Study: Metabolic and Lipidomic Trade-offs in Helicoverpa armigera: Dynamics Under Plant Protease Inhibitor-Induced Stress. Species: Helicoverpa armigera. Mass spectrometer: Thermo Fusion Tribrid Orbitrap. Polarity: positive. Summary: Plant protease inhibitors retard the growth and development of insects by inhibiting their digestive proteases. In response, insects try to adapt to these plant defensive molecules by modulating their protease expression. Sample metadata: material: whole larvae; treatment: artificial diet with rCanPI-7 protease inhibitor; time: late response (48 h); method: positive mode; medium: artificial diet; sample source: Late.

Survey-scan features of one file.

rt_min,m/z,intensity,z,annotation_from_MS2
5.92,423.3623,4.2e7,1,
5.92,523.3761,3.1e7,1,
5.92,441.3727,1.4e7,1,C30H49O2+
5.92,405.3516,9.3e6,1,
5.92,518.4208,5.3e6,1,C32H56NO4+
5.92,539.3500,3.7e6,1,
5.92,501.3940,3.3e6,1,C32H53O4+
5.92,545.4315,2.1e6,1,
5.92,483.3834,1.2e6,1,C32H51O3+
5.92,273.2212,1.2e6,1,
5.95,546.4519,1.7e6,1,
6.39,516.4051,2.5e6,1,C32H54NO4+
6.42,521.3604,3.0e6,1,
6.42,421.3466,1.6e6,1,
6.57,830.5547,1.9e6,1,
6.84,456.4049,1.3e6,1,CAR 20:0; C27H53NO4 [M+H]+
6.87,455.3346,5.5e6,1,
6.87,814.5597,3.4e6,1,
6.87,812.5442,2.3e6,1,C44H79NO10P+
6.87,836.5418,1.5e6,1,
6.90,703.5260,1.2e6,1,
7.15,816.5756,3.9e6,1,
7.15,838.5578,1.6e6,1,
7.18,439.3183,8.9e6,1,C27H44NaO3+
7.18,455.2929,1.7e6,1,
7.18,374.3418,1.5e6,1,C25H44NO+
7.21,434.3633,4.2e7,1,C27H48NO3+
7.21,357.3153,1.9e7,1,C25H41O+
7.21,339.3047,6.1e6,1,C25H39+
7.21,462.3943,1.2e6,1,
7.24,456.4414,2.8e7,1,C28H58NO3+
7.27,796.5497,1.5e6,1,C44H78NO9P [M+H]+
7.36,381.2976,4.0e6,1,
7.45,832.5704,3.0e6,1,
7.51,703.5262,1.9e6,1,
7.73,925.5209,4.1e6,1,
7.73,391.2843,2.4e6,1,
7.73,942.5473,1.5e6,1,
7.76,546.3463,1.3e6,1,C28H52NO7S+
7.79,705.5420,2.1e6,1,
7.79,687.5313,1.7e6,1,
7.82,814.5598,4.3e6,1,
7.94,796.5492,4.2e6,1,C44H78NO9P [M+H]+
7.97,798.5645,5.6e6,1,C44H81NO9P+
8.10,528.4988,2.0e6,1,C32H66NO4+
8.38,484.4728,1.1e8,1,C30H62NO3+
8.47,615.4598,3.1e6,1,C36H64NaO6+
8.47,610.5045,2.1e6,1,C36H68NO6+
8.47,705.5417,1.5e6,1,
8.47,575.4672,1.1e6,1,
8.50,632.3949,2.1e6,1,
8.50,617.4760,1.7e6,1,
8.50,703.5240,1.4e6,1,
8.50,745.5230,1.3e6,1,
8.50,615.3684,1.3e6,1,
8.50,591.4599,1.2e6,1,
8.53,790.5598,2.2e6,1,C42H80NO10P [M+H]+
8.53,681.5417,1.4e6,1,
8.53,668.5466,1.4e6,1,
8.53,838.5575,1.3e6,1,
8.59,675.6766,8.3e6,1,C44H87N2O2+
8.59,816.5754,4.6e6,1,
8.59,774.5653,1.3e6,1,
8.63,934.6411,3.2e7,1,
8.63,939.5955,8.6e6,1,
8.63,338.3417,7.5e6,1,C22H44NO+
8.63,955.5701,1.3e6,1,
8.66,772.5492,1.4e6,1,
8.69,707.5573,3.0e6,1,
8.69,673.5018,2.6e6,1,
8.72,431.1789,3.9e7,1,
8.75,800.5807,4.5e6,1,
8.78,798.5648,6.8e6,1,C44H81NO9P+
8.78,661.5154,1.5e6,1,C39H69N2O6+
8.93,381.3727,3.2e6,1,C25H49O2+
8.96,687.5313,1.3e7,1,
8.96,709.5130,1.4e6,1,
9.02,556.5302,2.5e6,1,C34H70NO4+
9.06,612.5202,2.0e6,1,C36H70NO6+
9.21,736.4917,1.8e6,1,PE 36:6; C41H70NO8P [M+H]+
9.24,502.4258,2.1e7,1,C32H56NO3+
9.24,507.3809,5.7e6,1,
9.24,425.3778,2.5e6,1,
9.24,523.3550,1.2e6,1,
9.24,407.3673,1.1e6,1,C30H47+
9.27,778.5387,8.9e6,1,C44H76NO8P [M+H]+
9.36,556.5303,6.0e6,1,C34H70NO4+
9.40,800.5805,5.5e6,1,
9.40,675.5176,2.8e6,1,
9.46,559.4724,2.5e6,1,C36H63O4+
9.46,774.5650,1.7e6,1,
9.46,655.4917,1.7e6,-,
9.49,673.5282,8.8e6,1,C37H73N2O6P [M+H]+
9.49,599.4650,2.5e6,1,C36H64NaO5+
9.49,594.5097,2.4e6,1,C36H68NO5+
9.49,577.4830,1.4e6,1,C36H65O5+
9.61,728.5230,3.7e6,1,C40H75NO8P+
9.61,653.4756,2.1e6,1,
9.61,631.4930,1.2e6,1,
9.61,788.5442,1.1e6,1,C42H79NO10P+
9.65,663.5310,4.5e6,1,C39H71N2O6+
9.68,512.5043,3.7e8,1,C32H66NO3+
9.68,689.5466,8.9e6,1,
9.68,534.4859,1.8e6,1,C32H65NNaO3+
9.68,712.4915,1.4e6,1,C39H71NO8P+
9.71,512.4867,3.1e6,1,
9.74,512.5268,1.2e6,-,
9.77,754.5385,1.8e7,1,
9.77,804.5544,8.1e6,1,
9.80,633.4968,2.5e6,1,
9.80,711.5288,2.2e6,1,C41H72N2NaO6+
9.80,776.5208,2.0e6,1,
9.80,453.3339,1.7e6,1,
9.80,597.4493,1.3e6,1,
9.80,782.4708,1.2e6,1,
9.83,431.3519,1.6e7,1,C28H47O3+
9.83,760.4890,3.8e6,1,C41H72NNaO8P+
9.86,738.5072,6.5e7,1,PE 36:5; C41H72NO8P [M+H]+
9.86,592.4935,5.0e6,1,C36H66NO5+
9.86,575.4668,1.8e6,1,
9.86,538.5197,1.2e6,1,C34H68NO3+
9.89,780.5546,4.7e8,1,C44H78NO8P [M+H]+
9.89,802.5357,3.3e7,1,C44H78NO8P [M+Na]+
9.89,803.0374,2.2e6,1,
9.89,852.5602,1.9e6,1,PI 34:2; C43H79O13P [M+NH4]+
9.89,781.5141,1.4e6,-,
9.89,818.5104,1.4e6,1,C44H78KNO8P+
9.92,675.5438,5.2e7,1,C37H75N2O6P [M+H]+
9.92,697.5258,4.3e6,1,C37H75N2NaO6P+
9.92,870.5233,2.3e6,1,
9.95,409.4039,1.9e6,1,C27H53O2+
9.95,665.5469,1.2e6,1,C39H73N2O6+
10.01,584.5614,2.0e6,1,C36H74NO4+
10.05,675.5088,1.3e6,1,
10.08,535.4723,1.3e6,1,C34H63O4+
10.08,407.2905,1.2e6,1,FA 18:3 amide of glutamine; C23H38N2O4 [M+H]+
10.11,764.5442,4.9e6,1,PG 34:2; C40H75O10P [M+NH4]+
10.11,687.5440,2.3e6,1,C38H75N2O6P [M+H]+
10.11,747.5178,1.2e6,1,C40H75O10P [M+H]+
10.14,717.5547,9.9e6,1,
10.14,650.5360,8.6e6,1,C39H68O6 [M+NH4]+
10.14,688.4917,1.9e6,1,
10.17,655.4913,4.8e6,1,
10.17,596.5254,4.0e6,1,C36H70NO5+
10.17,579.4987,3.6e6,1,C36H67O5+
10.17,878.5760,2.1e6,1,PI 36:3; C45H81O13P [M+NH4]+
10.20,601.4807,3.2e6,1,
10.20,786.5282,1.5e6,1,PS 36:3; C42H76NO10P [M+H]+
10.23,768.5544,5.2e6,1,
10.23,743.5421,2.6e6,-,
10.23,633.5094,1.3e6,1,
10.26,526.5196,1.3e6,1,C33H68NO3+
10.29,730.5388,4.1e7,1,C40H77NO8P+
10.29,752.5208,3.6e6,1,C40H76NO8P [M+Na]+
10.33,778.5363,7.1e6,1,
10.33,561.4880,4.6e6,1,C36H65O4+
10.33,677.5608,2.0e6,1,SM 32:0;O2; C37H77N2O6P [M+H]+
10.33,764.5227,1.1e6,1,C41H76NNaO8P+
10.36,659.5123,4.7e6,1,
10.36,396.4200,2.4e6,-,
10.36,802.5961,2.2e6,1,C44H85NO9P+
10.36,626.5359,1.9e6,-,C37H72NO6+
10.39,740.5230,3.4e8,1,PE 36:4; C41H74NO8P [M+H]+
10.39,756.5541,1.4e8,1,
10.39,714.5072,8.7e7,1,PE 34:3; C39H72NO8P [M+H]+
10.39,762.5048,7.8e6,1,C41H74NO8P [M+Na]+
10.39,806.5703,6.3e6,1,C46H81NO8P+
10.39,736.4895,2.2e6,1,C39H72NO8P [M+Na]+
10.42,202.0777,1.5e6,-,
10.44,599.5037,2.0e6,1,
10.47,782.5375,2.0e7,1,
10.47,782.5284,1.5e7,1,
10.47,689.5594,7.1e6,1,
10.47,786.5814,7.1e6,1,
10.47,783.5298,6.2e6,1,
10.47,782.5161,5.1e6,1,
10.50,782.5706,1.7e9,1,
10.50,577.4833,1.4e6,1,C36H65O5+
10.53,702.5071,1.7e6,-,C38H72NO8P [M+H]+
10.56,783.5555,9.0e6,-,
10.56,719.5711,3.4e6,1,C39H79N2O7P [M+H]+
10.56,789.1022,1.4e6,-,
10.56,776.1196,1.4e6,-,
10.56,783.5055,1.1e6,-,
10.59,701.5594,4.9e7,1,C39H77N2O6P [M+H]+
10.59,785.5780,4.4e7,-,
10.61,731.5708,3.5e6,1,
10.61,1184.3417,2.8e6,2,
10.64,863.5669,1.3e6,-,C45H83O13P [M+H]+
10.67,793.5583,2.0e6,2,
10.73,744.5542,3.0e7,1,C41H78NO8P [M+H]+
10.73,880.5910,5.9e6,1,PI 36:2; C45H83O13P [M+NH4]+
10.73,1194.8188,3.5e6,1,
10.73,796.5929,3.4e6,1,
10.73,766.5586,2.0e6,1,C40H77O10P [M+NH4]+
10.73,1196.3356,1.6e6,2,
10.73,1195.3326,1.3e6,-,
10.73,727.5759,1.2e6,1,C41H79N2O6P [M+H]+
10.76,661.5283,2.1e7,1,C36H74N2O6P+
10.76,652.5514,7.9e6,1,
10.76,626.5358,2.2e6,1,C37H72NO6+
10.79,690.5077,3.9e6,1,
10.79,728.5236,3.5e6,1,
10.81,540.5353,1.8e8,1,C34H70NO3+
10.81,804.5516,4.8e7,1,
10.81,808.5854,4.7e6,1,
10.81,534.4883,3.9e6,1,
10.81,594.5092,2.7e6,1,C36H68NO5+
10.81,778.5365,2.7e6,1,C42H78NNaO8P+
10.81,805.0543,2.5e6,-,
10.81,872.5377,2.0e6,1,
10.81,792.5507,1.7e6,-,
10.81,657.5068,1.6e6,1,
10.81,766.5371,1.5e6,1,C41H78NNaO8P+
10.81,510.4881,1.3e6,1,
10.81,563.5035,1.2e6,1,
10.84,770.5703,2.6e7,1,C43H81NO8P+
10.84,703.5392,2.3e6,1,
10.84,820.5268,1.5e6,1,
10.84,792.5734,1.3e6,-,
10.87,724.5285,3.5e6,1,C41H74NO7P [M+H]+
10.87,788.5428,2.8e6,1,PS 36:2; C42H78NO10P [M+H]+
10.90,738.5051,8.0e6,1,C39H74NO8P [M+Na]+
10.90,566.5509,1.9e6,1,C36H72NO3+
10.90,716.5604,1.7e6,-,
10.93,716.5232,2.8e8,1,PE 34:2; C39H74NO8P [M+H]+
10.93,724.5722,3.2e6,1,
10.93,725.5571,3.1e6,1,
10.93,575.5037,1.8e6,1,
10.93,706.5391,1.6e6,1,C38H76NO8P [M+H]+
10.96,703.5753,2.0e8,1,
10.96,733.5849,2.5e6,1,
10.99,742.5388,2.3e8,1,PE 36:3; C41H76NO8P [M+H]+
10.99,764.5203,5.2e6,1,C41H76NO8P [M+Na]+
11.02,732.5543,3.4e7,1,
11.02,606.5096,1.2e6,1,DG 34:4; C37H64O5 [M+NH4]+
11.05,745.5855,2.7e7,1,
11.05,715.5757,5.4e6,1,SM 35:2;O2; C40H79N2O6P [M+H]+
11.07,758.5702,1.0e9,1,C42H81NO8P+
11.07,780.5529,1.3e7,1,
11.07,628.5515,1.4e6,-,
11.07,726.5434,1.4e6,1,
11.07,601.5190,1.3e6,-,C39H70O5 [M+H-H2O]+
11.07,770.0624,1.2e6,-,
11.10,758.5299,5.6e6,1,
11.13,279.2319,2.7e6,1,C18H31O2+
11.16,654.5671,2.5e6,1,
11.16,758.5180,2.1e6,1,
11.16,768.5550,1.7e6,-,
11.16,769.5594,1.4e6,-,
11.16,675.5440,1.2e6,-,C37H76N2O6P+
11.19,784.5860,1.1e9,1,
11.19,518.4933,3.2e6,1,C34H64NO2+
11.19,632.5252,2.6e6,1,DG 36:5; C39H66O5 [M+NH4]+
11.19,1174.8593,1.8e6,2,
11.22,784.5530,7.8e6,1,
11.22,785.5456,3.5e6,1,
11.22,687.5439,3.0e6,1,
11.22,783.0725,1.5e6,-,
11.24,798.6090,1.8e6,1,
11.24,791.1438,1.1e6,-,
11.27,730.5386,9.5e6,1,C40H77NO8P+
11.27,788.5973,4.3e6,-,
11.27,784.6411,2.3e6,-,
11.27,784.5194,1.5e6,1,
11.27,808.5879,1.4e6,-,
11.30,784.5696,7.6e6,-,
11.30,705.5914,2.4e6,1,SM 34:0;O2; C39H81N2O6P [M+H]+
11.30,700.5285,1.4e6,1,PE O-34:3; C39H74NO7P [M+H]+
11.33,1174.3574,1.1e6,-,
11.35,806.5673,1.7e7,1,
11.35,728.5497,1.6e6,-,
11.35,795.5763,1.5e6,2,
11.41,810.6010,1.9e7,1,C46H84NO8P [M+H]+
11.41,747.5732,5.8e6,1,
11.41,750.5443,2.5e6,1,
11.41,612.5927,1.2e6,1,C38H78NO4+
11.44,718.5386,7.5e7,1,
11.44,582.5094,3.8e6,1,
11.44,729.5615,1.8e6,-,
11.47,747.6014,1.9e7,1,C41H84N2O7P+
11.50,726.5437,3.1e7,1,C41H77NO7P+
11.50,717.5909,1.8e7,1,SM 35:1;O2; C40H81N2O6P [M+H]+
11.50,538.5196,1.0e7,1,
11.50,608.5252,8.1e6,1,
11.50,802.5969,1.3e6,1,
11.52,689.5596,1.4e7,1,
11.52,562.5196,9.2e6,1,
11.52,759.5995,6.4e6,1,
11.52,752.5594,5.5e6,1,
11.52,520.5090,4.5e6,1,
11.52,751.5729,2.9e6,1,C41H81N2NaO6P+
11.52,728.6035,2.2e6,-,
11.55,729.5910,1.2e8,1,C41H82N2O6P+
11.61,744.5545,2.0e8,1,
11.61,599.5037,1.5e6,1,
11.64,634.5411,1.5e8,1,
11.64,770.5701,9.6e6,1,C43H81NO8P+
11.64,617.5145,4.5e6,1,
11.64,337.2736,1.4e6,1,
11.66,772.5857,6.5e7,1,C43H82NO8P [M+H]+
11.66,279.2319,8.0e6,1,C18H31O2+
11.66,639.4961,7.3e6,1,
11.66,766.5361,5.6e6,1,
11.66,768.5917,1.9e6,1,PC O-36:4; C44H82NO7P [M+H]+
11.66,788.6187,1.5e6,1,
11.69,568.5668,6.5e7,1,C36H74NO3+
11.69,798.6012,6.4e6,1,C45H85NO8P+
11.69,490.4257,5.0e6,1,C31H56NO3+
11.69,752.6038,2.4e6,1,
11.69,473.3992,1.6e6,1,alpha-TOCHOPHERYL ACETATE; C31H52O3 [M+H]+
11.69,794.5664,1.4e6,-,
11.72,749.6183,3.1e6,1,
11.72,596.5255,1.8e6,1,DG 33:2; C36H66O5 [M+NH4]+
11.72,719.6083,1.3e6,1,
11.75,734.5701,1.1e7,1,
11.78,760.5860,4.9e8,1,C42H82NO8P [M+H]+
11.78,594.5826,5.1e6,1,C38H76NO3+
11.78,537.5357,1.4e6,1,
11.84,685.4360,2.8e6,1,
11.84,582.5458,1.4e6,1,C36H72NO4+
11.84,576.5356,1.2e6,1,C37H70NO3+
11.86,731.6069,2.5e8,1,C41H84N2O6P+
11.86,663.4544,1.6e8,1,Tris(2;4-di-tert-butylphenyl)phosphate; C42H63O4P [M+H]+
11.86,680.4809,1.2e8,1,
11.86,773.6176,1.9e7,1,
11.86,546.5248,5.8e6,1,C36H68NO2+
11.86,753.5891,5.2e6,1,C41H83N2NaO6P+
11.86,564.5356,1.3e6,1,
11.95,728.5597,8.0e7,1,C41H79NO7P+
11.95,743.6068,5.1e6,1,SM 37:2;O2; C42H83N2O6P [M+H]+
11.95,750.5416,3.0e6,1,
11.95,761.6192,2.5e6,1,
11.95,731.5689,1.7e6,1,
11.97,786.6572,1.7e6,1,
12.00,812.6169,3.2e7,1,C46H87NO8P+
12.03,786.6018,7.6e8,1,C44H85NO8P+
12.03,787.5612,3.0e6,1,
12.03,650.5360,2.6e6,1,C39H68O6 [M+NH4]+
12.03,575.5038,1.7e6,1,C37H67O4+
12.03,593.5142,1.3e6,1,
12.06,610.5410,6.2e7,1,
12.06,730.5758,2.5e7,1,C41H81NO7P+
12.06,615.4964,3.7e6,1,
12.06,339.2893,2.2e6,-,
12.06,676.5516,2.0e6,1,C41H70O6 [M+NH4]+
12.06,313.2737,1.7e6,1,C19H37O3+
12.06,729.4265,1.2e6,1,
12.09,636.5567,1.8e8,1,DG 36:3; C39H70O5 [M+NH4]+
12.09,746.5703,2.8e7,1,
12.09,619.5302,4.2e6,1,
12.09,601.5195,3.9e6,1,
12.09,337.2737,3.2e6,1,C21H37O3+
12.09,584.5620,1.4e6,1,
12.09,761.6198,1.3e6,-,
12.12,641.5119,7.7e6,1,C39H70O5 [M+Na]+
12.12,590.5510,5.7e6,1,C38H72NO3+
12.12,786.6452,3.7e6,1,
12.15,754.5754,8.4e6,1,C43H81NO7P+
12.15,780.6524,3.1e6,1,
12.18,566.5510,1.9e7,1,
12.18,548.5405,6.8e6,1,
12.21,733.6224,1.2e7,1,SM 36:0;O2; C41H85N2O6P [M+H]+
12.24,775.6332,1.7e7,1,
12.24,808.5832,1.6e7,1,
12.24,742.5752,5.8e6,1,C42H81NO7P+
12.24,588.5331,1.5e6,1,
12.27,774.6018,2.9e7,1,
12.27,748.5855,1.3e6,1,
12.29,796.5832,1.5e6,1,
12.32,624.5567,3.0e6,1,DG 35:2; C38H70O5 [M+NH4]+
12.32,876.5707,1.2e6,1,
12.35,745.6225,2.6e7,1,SM 37:1;O2; C42H85N2O6P [M+H]+
12.35,767.6044,1.3e6,1,C42H85N2NaO6P+
12.35,779.6046,1.1e6,1,
12.38,788.6341,4.7e6,1,
12.38,744.5916,2.3e6,1,
12.38,752.5577,1.2e6,1,
12.41,757.6223,2.3e7,1,C43H85N2O6P [M+H]+
12.41,293.2475,4.7e6,1,C19H33O2+
12.41,591.4965,3.5e6,1,
12.41,1160.0041,3.1e6,1,
12.41,604.5669,2.4e6,1,C39H74NO3+
12.41,565.5671,2.3e6,1,
12.41,657.5071,1.7e6,1,
12.41,592.5672,1.5e6,1,
12.44,652.5517,2.5e7,1,C39H74NO6+
12.44,678.5673,6.1e6,1,C41H76NO6+
12.44,586.5410,5.5e6,1,DG 32:0; C35H68O5 [M+NH4]+
12.44,1186.0194,5.5e6,1,
12.44,574.5562,3.7e6,1,C38H72NO2+
12.44,551.5038,3.2e6,1,C35H67O4+
12.44,610.5775,2.6e6,1,C38H76NO4+
12.44,580.5668,2.4e6,1,C37H74NO3+
12.44,592.5305,1.8e6,1,
12.47,596.5982,6.3e7,1,C38H78NO3+
12.47,617.5120,9.6e6,1,C37H70NaO5+
12.47,787.6274,3.6e6,-,
12.47,577.5194,3.0e6,1,C37H69O4+
12.47,313.2737,2.3e6,1,
